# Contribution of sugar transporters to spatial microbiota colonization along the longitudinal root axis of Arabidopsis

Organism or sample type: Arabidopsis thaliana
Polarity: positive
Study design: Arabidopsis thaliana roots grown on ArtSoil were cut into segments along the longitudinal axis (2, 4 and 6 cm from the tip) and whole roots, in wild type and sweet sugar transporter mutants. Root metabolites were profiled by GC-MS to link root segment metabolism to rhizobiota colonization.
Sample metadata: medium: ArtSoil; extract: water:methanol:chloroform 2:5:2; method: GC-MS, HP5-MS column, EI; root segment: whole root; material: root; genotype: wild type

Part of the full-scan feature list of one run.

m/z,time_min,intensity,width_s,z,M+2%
97.099,16.73,6.7e3,1,-,-
136.122,16.73,6.3e3,2,-,-
133.101,16.73,4.7e3,2,-,-
65.039,16.73,4.4e3,2,-,-
95.086,16.74,3.5e4,2,-,-
117.038,16.74,3.4e4,4,1,5
409.135,16.74,2.8e4,1,1,16
262.231,16.74,2.6e4,1,1,-
93.070,16.74,2.0e4,2,-,-
80.062,16.74,1.9e4,2,-,-
82.077,16.74,1.8e4,2,-,-
94.078,16.74,1.7e4,2,-,-
121.101,16.74,1.6e4,1,-,-
109.101,16.74,1.5e4,2,-,-
96.092,16.74,1.5e4,2,-,-
135.116,16.74,1.5e4,2,-,-
68.062,16.74,1.4e4,2,-,-
107.086,16.74,1.3e4,1,-,-
69.070,16.74,1.3e4,2,1,-
91.055,16.74,1.3e4,2,-,-
150.107,16.74,1.3e4,1,1,-
178.172,16.74,1.3e4,1,-,-
77.033,16.74,1.0e4,1,-,-
108.092,16.74,9.5e3,1,-,-
149.130,16.74,9.0e3,2,-,-
78.042,16.74,8.7e3,1,-,-
83.085,16.74,8.3e3,2,-,-
135.080,16.74,7.9e3,1,-,-
131.082,16.74,7.6e3,2,-,-
122.108,16.74,7.0e3,2,-,-
61.011,16.74,6.9e3,2,1,7
110.108,16.74,6.8e3,2,-,-
105.070,16.74,6.6e3,2,-,-
96.057,16.74,6.4e3,4,-,-
220.220,16.74,6.1e3,2,1,-
97.100,16.74,6.0e3,2,-,-
136.089,16.74,6.0e3,1,-,-
97.065,16.74,5.3e3,2,-,-
143.055,16.74,4.7e3,2,1,-
164.145,16.74,4.7e3,2,-,-
66.046,16.74,4.3e3,2,-,-
110.073,16.74,4.1e3,2,-,-
92.061,16.74,3.9e3,2,-,-
124.123,16.74,3.8e3,2,-,-
121.065,16.74,3.8e3,1,-,-
355.271,16.74,3.8e3,1,-,-
116.032,16.74,3.8e3,3,-,-
137.131,16.74,3.7e3,1,-,-
108.058,16.74,3.8e3,2,-,-
339.274,16.77,2.3e4,2,1,8
84.058,16.77,5.4e3,3,-,-
264.247,16.77,3.6e3,2,-,-
98.073,16.77,6.0e3,3,-,-
199.117,16.77,5.4e3,3,1,-
185.101,16.77,3.6e3,4,-,-
145.070,16.77,5.5e3,4,-,-
337.258,16.78,1.2e4,2,1,-
262.231,16.78,5.9e3,2,-,-
149.058,16.79,6.4e3,3,-,-
314.289,16.79,6.2e3,2,1,-
93.070,16.79,2.1e4,2,-,-
80.061,16.79,1.6e4,2,-,-
107.086,16.79,1.2e4,2,-,-
94.077,16.79,1.1e4,2,-,-
77.035,16.79,1.0e4,1,-,-
78.042,16.79,8.8e3,1,-,-
105.070,16.79,7.0e3,2,-,-
122.108,16.79,5.6e3,2,-,-
150.104,16.79,4.2e3,2,-,-
150.135,16.79,3.7e3,2,-,-
91.055,16.79,1.7e4,2,-,-
108.093,16.79,8.7e3,2,-,-
335.242,16.79,8.1e3,2,1,-
131.082,16.79,7.0e3,2,-,-
149.131,16.79,7.0e3,2,-,-
119.086,16.79,5.5e3,2,-,-
173.130,16.79,4.1e3,1,-,-
357.116,16.81,5.6e3,2,1,-
299.074,16.81,4.1e3,2,1,15
340.277,16.81,3.6e3,2,-,-
262.230,16.83,4.2e3,2,-,-
337.258,16.84,8.0e3,2,1,-
78.030,16.84,4.1e3,4,-,-
103.057,16.84,4.0e3,4,-,-
80.058,16.84,3.9e3,5,-,-
217.104,16.84,1.5e4,2,1,-
364.182,16.84,8.7e3,2,-,-
394.186,16.84,6.9e3,2,1,19
189.078,16.84,5.4e3,2,-,-
131.039,16.84,5.1e3,4,-,-
393.181,16.84,4.3e3,2,-,-
305.135,16.84,4.0e3,2,-,-
357.173,16.86,2.1e4,2,1,14
78.028,16.92,4.0e3,3,-,-
67.055,16.93,1.9e4,1,-,-
312.273,16.93,8.1e3,2,-,-
199.117,16.93,6.0e3,1,-,-
327.278,16.93,5.7e3,1,1,-
111.113,16.93,5.2e3,2,-,-
173.099,16.93,4.7e3,2,-,-
157.071,16.93,4.5e3,2,-,-
74.018,16.93,3.8e3,2,-,-
132.061,16.93,4.0e4,1,-,-
201.132,16.93,3.7e4,1,-,-
185.101,16.93,2.8e4,1,1,-
69.070,16.93,2.6e4,1,-,-
313.260,16.93,2.5e4,1,1,-
143.054,16.93,2.5e4,1,-,-
133.067,16.93,2.3e4,1,-,-
257.195,16.93,2.2e4,1,1,8
81.070,16.93,2.0e4,1,-,-
95.086,16.93,2.0e4,1,-,-
297.227,16.93,1.8e4,1,1,-
98.073,16.93,1.7e4,1,-,-
83.085,16.93,1.5e4,1,-,-
61.011,16.93,1.5e4,2,-,-
171.085,16.93,1.3e4,1,1,-
297.296,16.93,1.2e4,1,1,-
187.116,16.93,1.2e4,1,-,-
159.085,16.93,1.2e4,2,1,6
111.082,16.93,1.1e4,1,-,-
243.178,16.93,1.1e4,1,-,-
97.100,16.93,1.1e4,1,-,-
271.211,16.93,1.0e4,2,1,-
72.040,16.93,1.0e4,2,-,-
241.164,16.93,9.9e3,2,-,-
299.243,16.93,9.1e3,1,-,-
215.148,16.93,8.7e3,2,1,-
97.065,16.93,8.7e3,1,-,-
109.102,16.93,8.1e3,1,-,-
227.147,16.93,7.6e3,2,1,-
85.049,16.93,7.0e3,1,-,-
69.032,16.93,7.0e3,2,-,-
93.070,16.93,6.7e3,2,-,-
255.179,16.93,6.6e3,1,1,-
99.066,16.93,6.6e3,2,-,-
84.057,16.93,6.5e3,1,-,-
71.085,16.93,6.4e3,2,-,-
112.089,16.93,5.7e3,1,-,-
229.162,16.93,5.6e3,1,-,-
89.042,16.93,5.3e3,2,1,-
285.227,16.93,5.1e3,2,1,-
121.102,16.93,5.0e3,1,-,-
186.104,16.93,4.7e3,1,-,-
311.243,16.93,4.7e3,2,-,-
340.282,16.93,4.6e3,2,-,-
223.207,16.93,4.5e3,2,-,-
107.086,16.93,4.5e3,2,-,-
83.051,16.93,4.4e3,2,-,-
105.038,16.93,4.1e3,2,-,-
135.117,16.93,4.1e3,1,1,-
128.053,16.93,4.0e3,2,-,-
283.211,16.93,4.0e3,2,-,-
213.133,16.93,3.9e3,2,-,-
70.075,16.93,3.9e3,2,-,-
154.136,16.93,3.9e3,1,-,-
96.088,16.93,3.7e3,2,-,-
244.183,16.93,3.7e3,2,-,-
79.042,16.94,2.6e4,281,-,-
188.121,16.94,4.2e3,2,-,-
408.098,16.97,8.7e3,2,-,-
245.112,16.97,3.7e3,2,-,-
191.093,16.97,2.3e4,2,1,9
369.117,16.97,2.3e4,2,-,-
133.015,16.97,1.7e4,2,1,-
239.058,16.97,1.6e4,2,1,20
497.148,16.97,1.6e4,2,1,27
149.055,16.97,1.5e4,3,-,-
318.151,16.97,1.5e4,2,1,15
373.094,16.97,1.5e4,2,1,20
73.125,16.97,1.3e4,2,-,-
133.047,16.97,1.2e4,2,1,-
308.069,16.97,1.1e4,2,1,11
131.037,16.97,1.0e4,2,1,-
433.210,16.97,9.7e3,2,1,22
244.122,16.97,8.2e3,2,-,-
109.030,16.97,6.0e3,2,1,62
230.108,16.97,5.7e3,2,-,-
367.102,16.97,5.6e3,2,1,-
155.055,16.97,5.4e3,2,-,-
469.153,16.97,5.3e3,2,-,-
218.106,16.97,4.5e3,3,-,-
314.097,16.97,4.1e3,2,-,-
189.078,16.97,4.0e3,2,-,-
153.071,16.97,3.8e3,2,-,-
241.106,16.97,3.7e3,1,-,-
243.122,16.97,3.3e4,1,-,-
407.096,16.97,3.1e4,2,1,21
398.120,16.97,2.6e4,2,1,15
255.089,16.97,2.3e4,2,1,28
344.154,16.97,2.3e4,2,-,-
243.066,16.97,1.7e4,1,-,-
217.106,16.97,1.7e4,2,-,-
271.119,16.97,1.7e4,2,1,10
242.116,16.97,1.5e4,2,-,-
270.113,16.97,1.4e4,2,-,-
394.125,16.97,1.4e4,2,1,24
345.147,16.97,1.4e4,2,1,13
317.123,16.97,1.3e4,2,-,-
387.146,16.97,1.3e4,2,1,-
305.144,16.97,1.2e4,2,-,-
207.034,16.97,1.2e4,2,1,18
370.121,16.97,1.1e4,2,-,-
81.035,16.97,1.1e4,2,1,-
204.101,16.97,1.1e4,3,-,-
285.024,16.97,8.8e3,2,1,16
389.130,16.97,8.6e3,2,1,-
156.063,16.97,8.3e3,1,-,-
225.051,16.97,8.1e3,2,1,-
432.203,16.97,6.7e3,2,-,-
169.070,16.97,6.5e3,2,-,-
181.069,16.97,5.9e3,2,1,-
383.113,16.97,5.2e3,2,1,24
327.128,16.97,5.2e3,2,1,33
381.117,16.97,5.1e3,2,-,-
371.120,16.97,5.0e3,2,1,-
228.096,16.97,4.6e3,2,-,-
306.149,16.97,4.6e3,2,-,-
221.086,16.97,4.5e3,2,-,-
142.079,16.97,4.3e3,2,-,-
180.956,16.97,4.2e3,2,-,-
113.043,16.97,4.1e3,2,-,-
313.090,16.97,3.9e3,2,-,-
417.181,16.97,3.9e3,1,1,25
78.030,16.98,4.2e3,3,-,-
414.210,16.99,1.1e4,2,1,18
179.089,16.99,3.9e3,2,-,-
217.097,17.02,4.4e3,1,-,-
365.187,17.07,5.0e3,2,-,-
394.186,17.07,1.1e4,2,1,18
172.098,17.07,1.0e4,2,-,-
364.182,17.07,7.7e3,2,-,-
305.139,17.07,5.4e3,2,-,-
393.179,17.07,4.5e3,2,-,-
103.057,17.07,1.5e4,3,1,7
395.184,17.07,4.6e3,2,1,-
221.086,17.08,4.5e3,3,1,-
81.034,17.09,3.9e4,2,1,-
331.160,17.09,3.0e4,2,1,-
217.106,17.09,1.5e4,1,1,-
204.101,17.09,1.3e4,2,-,-
233.104,17.09,1.2e4,2,1,-
189.078,17.09,1.1e4,3,1,-
173.065,17.09,1.0e4,1,-,-
129.037,17.09,7.9e3,2,-,-
169.069,17.09,7.2e3,2,1,-
263.115,17.09,5.4e3,2,-,-
205.104,17.09,4.5e3,2,-,-
129.069,17.09,4.4e3,3,-,-
259.118,17.10,4.0e3,2,1,-
78.028,17.10,4.1e3,34,-,-
252.178,17.15,4.0e3,1,-,-
110.061,17.16,5.8e3,2,-,-
84.045,17.16,1.3e4,2,1,7
135.057,17.16,6.6e3,2,-,-
158.065,17.16,4.3e3,2,-,-
252.117,17.16,4.2e3,1,-,-
202.092,17.16,4.2e3,2,-,-
130.035,17.16,5.9e3,2,-,-
74.047,17.17,7.2e3,2,-,-
221.086,17.17,3.3e4,2,1,13
281.054,17.17,3.2e4,2,1,18
341.021,17.17,1.9e4,2,1,22
207.036,17.17,1.6e4,2,1,15
400.990,17.17,8.0e3,2,1,32
267.004,17.17,6.8e3,1,-,-
415.041,17.17,6.1e3,2,-,-
326.974,17.17,5.6e3,2,-,-
503.113,17.17,5.2e3,2,-,-
324.992,17.17,4.3e3,2,-,-
295.105,17.17,8.7e3,1,1,-
204.100,17.18,4.9e3,2,-,-
218.104,17.26,3.5e4,2,1,9
368.168,17.26,6.5e3,2,-,-
221.068,17.27,1.1e4,2,1,-
217.096,17.34,4.5e3,12,-,-
217.099,17.41,5.4e3,4,-,-
393.164,17.42,6.1e3,2,1,16
217.096,17.43,4.9e3,1,-,-
204.101,17.49,1.3e4,2,-,-
205.106,17.49,7.8e3,3,-,-
290.125,17.49,3.1e4,3,1,12
217.106,17.49,1.5e4,3,1,-
319.159,17.49,1.4e4,3,1,15
133.066,17.49,9.3e3,3,-,-
157.069,17.49,4.1e3,3,-,-
117.038,17.49,3.8e3,4,-,-
281.053,17.58,2.6e4,2,1,19
295.105,17.58,3.5e4,2,1,17
207.034,17.58,2.5e4,2,1,13
369.124,17.58,2.4e4,2,1,24
355.072,17.58,9.0e3,2,1,24
341.021,17.58,6.6e3,2,1,23
267.003,17.58,4.9e3,2,-,-
217.102,17.59,8.8e3,2,-,-
245.105,17.60,6.0e3,2,1,-
319.159,17.60,5.2e3,2,1,16
78.029,17.61,4.2e3,4,-,-
355.342,17.67,9.3e3,2,1,10
217.098,17.67,7.8e3,3,-,-
459.165,17.70,7.3e3,2,1,29
449.228,17.70,4.0e3,2,-,-
217.106,17.71,2.1e4,3,1,12
129.038,17.71,5.6e3,3,-,-
299.073,17.71,2.9e4,2,1,15
357.116,17.71,8.1e3,2,1,-
131.037,17.71,5.0e3,13,-,-
387.145,17.72,2.7e4,2,1,19
247.119,17.72,3.9e3,2,-,-
471.165,17.72,3.8e3,2,1,22
361.170,17.72,3.9e3,2,1,21
78.029,17.75,3.9e3,5,-,-
72.044,17.77,6.0e3,4,-,-
95.013,17.78,4.4e3,2,-,-
205.103,17.79,3.9e3,3,-,-
217.107,17.79,3.5e4,2,1,11
204.101,17.79,1.2e4,3,-,-
101.042,17.79,6.3e3,2,-,-
105.071,17.79,5.8e3,2,1,-
189.077,17.79,5.5e3,2,-,-
117.037,17.79,3.8e3,2,-,-
357.116,17.79,3.9e4,2,1,14
247.119,17.79,1.8e4,2,1,9
160.080,17.79,1.7e4,2,-,-
129.072,17.79,1.4e4,2,-,-
129.038,17.79,1.2e4,2,-,-
157.069,17.79,1.1e4,2,-,-
211.003,17.79,8.7e3,2,-,-
191.092,17.79,8.6e3,2,-,-
133.051,17.79,7.4e3,2,-,-
130.069,17.79,5.8e3,2,-,-
103.057,17.79,5.5e3,2,1,-
225.053,17.79,5.2e3,2,-,-
341.083,17.79,5.0e3,1,-,-
117.040,17.79,3.9e3,2,-,-
376.180,17.79,3.6e3,2,1,20
471.167,17.80,2.4e4,2,1,24
314.097,17.80,9.8e3,2,-,-
133.015,17.80,8.2e3,2,-,-
131.041,17.80,7.8e3,3,1,-
161.086,17.80,7.0e3,2,-,-
89.042,17.80,6.6e3,2,1,-
283.045,17.80,5.0e3,2,-,-
147.174,17.80,3.7e3,5,-,-
186.094,17.80,3.6e3,2,-,-
470.149,17.87,6.1e3,2,1,20
69.069,17.89,3.9e3,2,-,-
285.279,17.89,6.9e3,2,1,-
217.097,17.89,6.7e3,2,-,-
315.104,17.93,8.6e3,3,1,-
357.114,17.93,5.7e3,2,1,-
131.037,17.93,4.5e3,15,1,-
247.117,17.93,4.3e3,2,1,11
387.144,17.93,2.6e4,2,1,21
299.072,17.93,1.8e4,2,1,15
217.099,17.93,8.4e3,5,-,-
471.165,17.93,3.9e3,2,1,19
78.031,17.95,3.6e3,2,-,-
217.099,18.00,7.2e3,2,-,-
331.159,18.00,5.0e3,2,1,22
219.118,18.06,4.0e3,2,-,-
217.105,18.06,2.2e4,2,1,-
204.100,18.06,1.6e4,2,-,-
292.135,18.06,9.1e3,2,1,15
305.141,18.06,6.9e3,2,1,-
375.150,18.06,5.9e3,2,1,20
129.071,18.06,3.8e3,1,-,-
451.218,18.06,3.8e3,2,1,24
131.075,18.10,6.7e3,3,1,-
128.053,18.10,5.7e3,3,-,-
116.053,18.10,5.6e3,2,-,-
144.084,18.10,4.2e3,2,-,-
338.289,18.10,4.1e3,2,-,-
133.054,18.11,4.0e3,2,-,-
295.104,18.12,1.2e4,2,1,19
415.040,18.12,1.1e4,2,1,31
400.989,18.12,9.3e3,2,-,-
326.972,18.12,7.1e3,2,1,21
324.990,18.12,5.5e3,2,-,-
460.958,18.12,3.7e3,1,1,29
341.021,18.12,2.7e4,2,1,23
207.034,18.12,2.6e4,2,1,15
148.067,18.12,1.6e4,3,-,-
267.003,18.12,8.8e3,2,1,19
307.158,18.12,8.1e3,2,1,-
326.974,18.12,6.4e3,2,-,-
131.036,18.12,5.9e3,18,1,-
369.124,18.12,5.7e3,1,-,-
97.029,18.12,4.3e3,2,1,11
433.197,18.12,4.2e3,2,1,28
401.988,18.12,4.1e3,2,-,-
265.027,18.12,4.0e3,2,-,-
399.009,18.12,4.0e3,2,1,-
475.008,18.12,3.7e3,2,-,-
217.107,18.12,3.8e4,2,1,11
191.093,18.12,3.1e4,2,1,10
331.159,18.12,3.0e4,2,1,18
259.119,18.12,1.3e4,2,1,12
319.159,18.12,9.7e3,2,-,-
421.210,18.12,8.9e3,2,1,22
